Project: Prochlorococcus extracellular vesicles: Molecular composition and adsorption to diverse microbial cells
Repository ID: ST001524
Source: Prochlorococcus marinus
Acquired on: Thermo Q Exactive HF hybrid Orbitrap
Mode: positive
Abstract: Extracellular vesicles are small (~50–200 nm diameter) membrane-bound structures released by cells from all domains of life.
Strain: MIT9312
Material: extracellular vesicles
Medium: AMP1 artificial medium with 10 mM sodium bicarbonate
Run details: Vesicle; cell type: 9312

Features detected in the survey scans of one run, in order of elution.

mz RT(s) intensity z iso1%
874.571 608 1.1e5 - -
601.018 608 5.8e4 - -
599.022 608 4.3e4 - -
606.062 609 4.0e5 - -
557.052 609 2.0e5 - -
337.051 609 1.8e5 - -
611.054 609 1.8e5 - -
416.556 609 1.3e5 - -
363.553 609 1.1e5 - -
601.068 609 1.0e5 - -
470.558 609 9.7e4 - -
527.555 609 7.6e4 - -
475.551 609 5.9e4 - -
224.035 609 5.7e4 - -
870.578 609 5.1e4 - -
420.050 609 4.7e4 - -
97.076 610 5.2e5 - -
122.071 610 3.5e5 - -
821.070 610 2.6e5 - -
654.072 610 1.3e5 - -
230.047 610 1.3e5 - -
208.133 610 1.2e5 - -
94.546 610 1.1e5 - -
346.038 610 5.7e4 - -
528.555 610 4.9e4 - -
817.076 611 2.2e5 - -
552.559 611 1.6e5 - -
710.570 611 7.8e4 - -
871.575 611 7.4e4 - -
504.048 611 5.4e4 - -
164.082 611 5.2e4 - -
228.207 612 1.8e5 - -
793.569 612 5.2e4 - -
820.069 612 4.8e4 - -
289.041 613 3.4e5 - -
397.044 613 2.7e5 - -
341.044 613 1.7e5 - -
368.546 613 5.1e4 - -
94.546 614 1.3e5 - -
176.071 614 1.1e5 - -
339.048 615 3.3e5 - -
823.068 615 1.9e5 - -
551.560 615 1.4e5 - -
422.547 615 1.0e5 1 19
507.045 615 7.2e4 - -
550.562 615 7.1e4 - -
605.562 615 6.3e4 - -
742.563 615 5.8e4 - -
613.051 615 5.0e4 - -
344.041 616 4.1e5 - -
419.552 616 4.1e5 - -
723.052 616 4.0e5 1 8
870.080 616 2.5e5 - -
221.128 616 2.4e5 1 9
713.566 616 1.9e5 - -
129.139 616 1.6e5 - -
312.547 616 1.3e5 - -
554.557 616 1.3e5 - -
579.560 616 1.1e5 - -
722.052 616 1.0e5 - -
659.065 616 7.5e4 - -
876.567 616 5.7e4 - -
880.063 616 4.7e4 - -
656.069 616 4.5e5 - -
364.552 616 1.9e5 - -
502.051 616 1.3e5 - -
147.099 616 1.2e5 - -
873.573 616 1.0e5 - -
578.561 616 9.0e4 - -
390.054 616 8.0e4 - -
577.563 616 6.4e4 - -
396.045 616 5.4e4 - -
223.192 617 1.0e5 - -
102.128 618 3.1e5 - -
165.132 618 3.1e5 - -
580.558 618 8.8e4 - -
88.064 619 6.6e4 - -
232.043 620 1.8e5 - -
473.554 620 1.3e5 - -
711.569 620 1.3e5 - -
119.082 620 1.0e5 - -
234.041 620 9.8e4 - -
761.025 620 7.2e4 - -
762.024 620 6.9e4 - -
178.134 620 4.4e4 - -
874.073 621 6.7e5 1 83
556.054 621 6.0e5 - -
181.037 621 5.7e5 - -
872.076 621 5.6e5 - -
603.065 621 3.9e5 - -
447.051 621 3.7e5 - -
664.058 621 3.3e5 - -
417.555 621 3.1e5 - -
452.045 621 2.2e5 - -
365.550 621 2.1e5 - -
714.565 621 2.0e5 - -
500.054 621 1.6e5 - -
443.057 621 1.4e5 - -
666.054 621 1.3e5 - -
394.048 621 1.3e5 - -
548.066 621 1.1e5 - -
216.021 621 6.3e4 - -
827.059 621 5.4e4 - -
868.081 621 5.3e4 - -
873.075 622 6.6e5 - -
609.057 622 4.9e5 - -
445.054 622 4.2e5 - -
608.058 622 3.0e5 - -
366.549 622 1.8e5 - -
825.063 622 9.9e4 - -
875.570 622 8.7e4 - -
871.078 623 3.9e5 - -
505.048 623 3.3e5 - -
214.191 623 7.4e4 - -
871.575 623 6.2e4 - -
598.022 623 4.4e4 - -
763.024 623 4.3e4 - -
420.550 624 2.6e5 - -
555.556 624 1.1e5 - -
659.063 624 9.7e4 - -
343.041 624 7.0e4 - -
103.051 624 4.8e4 - -
445.554 624 4.3e4 - -
291.038 625 6.4e4 - -
759.029 625 5.1e4 - -
200.002 626 7.0e4 - -
600.019 626 5.8e4 - -
168.961 626 5.7e4 - -
166.957 626 4.9e4 - -
120.066 626 4.7e4 - -
89.071 626 4.6e4 - -
114.103 627 2.3e5 - -
214.017 627 6.7e4 - -
156.978 627 6.6e4 - -
168.069 627 5.6e4 - -
121.975 627 4.3e4 - -
152.983 628 3.6e5 1 14
239.037 628 2.1e5 - -
207.983 628 2.1e5 - -
158.981 628 1.6e5 - -
282.146 628 1.5e5 - -
241.034 628 9.5e4 - -
209.981 628 8.6e4 - -
213.981 628 7.1e4 - -
714.029 628 6.7e4 - -
170.010 628 5.3e4 - -
219.960 628 4.7e4 - -
172.007 628 4.2e4 - -
209.987 629 4.4e5 - -
211.984 629 3.2e5 - -
205.986 629 2.2e5 - -
202.003 629 9.8e4 - -
170.994 629 7.8e4 - -
212.020 629 7.1e4 - -
172.991 629 6.1e4 - -
113.046 629 5.0e4 - -
174.995 629 4.9e4 - -
170.958 629 4.4e4 - -
156.984 630 5.1e5 - -
385.849 630 7.5e4 - -
383.852 630 7.4e4 - -
289.929 630 6.0e5 1 23
198.965 630 4.5e5 1 13
115.123 630 3.9e5 - -
287.932 630 3.9e5 1 29
116.107 630 3.4e5 - -
293.931 630 2.3e5 - -
277.953 630 2.1e5 1 19
292.888 630 2.0e5 1 26
291.934 630 1.9e5 - -
275.956 630 1.7e5 1 22
295.928 630 1.1e5 - -
296.929 630 8.7e4 - -
202.959 630 8.5e4 - -
293.923 630 8.3e4 - -
163.030 630 6.5e4 - -
301.906 630 6.3e4 - -
308.866 630 5.7e4 - -
141.006 631 5.6e5 1 12
294.885 631 3.2e5 1 23
186.028 631 2.9e5 - -
185.031 631 1.8e5 - -
161.033 631 1.4e5 - -
214.943 631 1.2e5 - -
202.040 631 1.1e5 - -
159.017 631 9.8e4 - -
310.863 631 9.6e4 - -
217.894 631 9.4e4 - -
215.897 631 9.2e4 - -
216.940 631 8.0e4 - -
311.817 631 7.5e4 - -
298.879 631 7.3e4 - -
311.068 631 7.3e4 - -
298.926 631 6.5e4 - -
313.814 631 6.4e4 - -
312.860 631 5.7e4 - -
203.043 631 5.5e4 - -
260.965 631 5.3e4 - -
305.907 631 4.8e4 - -
257.989 632 2.8e5 1 20
